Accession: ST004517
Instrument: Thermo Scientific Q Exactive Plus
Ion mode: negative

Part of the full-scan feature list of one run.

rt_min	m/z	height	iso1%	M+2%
15.62	84.0090	7.8e5	-	-
15.63	653.5112	2.8e5	41	9
15.63	457.2266	2.3e5	31	5
15.65	113.9262	1.7e5	-	-
15.65	84.9908	1.2e5	-	-
15.67	106.0410	6.3e5	-	-
15.73	169.0256	4.4e5	-	-
15.75	84.9907	1.3e5	-	-
15.75	196.0365	1.9e5	-	-
15.78	106.0411	8.1e5	-	-
15.80	131.0361	9.5e4	8	-
15.81	577.3745	9.8e4	35	7
15.84	639.5318	9.8e4	42	9
15.88	101.9337	1.7e5	-	-
15.88	113.9262	1.3e5	-	-
15.88	98.9392	8.3e4	-	-
15.89	183.9344	6.1e5	2	3
15.89	710.5365	9.5e4	-	-
15.89	169.0255	4.9e5	-	-
15.89	90.0098	9.2e4	-	-
15.93	113.9262	9.2e4	-	-
15.96	84.9907	1.2e5	-	-
15.96	106.0410	6.4e5	-	-
15.98	124.0016	3.2e5	-	-
15.98	191.0076	1.6e5	-	-
15.99	84.9907	1.3e5	-	-
15.99	90.0098	1.5e5	-	-
15.99	131.0361	1.4e5	-	-
16.01	327.2905	4.3e5	23	2
16.04	106.0410	2.9e5	-	-
16.05	139.9446	1.2e5	-	-
16.05	184.9344	1.3e5	12	-
16.05	84.9907	1.3e5	-	-
16.07	525.3256	1.4e5	35	-
16.08	116.9208	7.1e5	6	-
16.08	113.9262	3.1e5	-	-
16.08	283.2643	1.4e5	20	-
16.08	265.1480	1.2e5	13	6
16.08	383.1895	7.2e5	24	3
16.08	101.9337	6.3e5	5	1
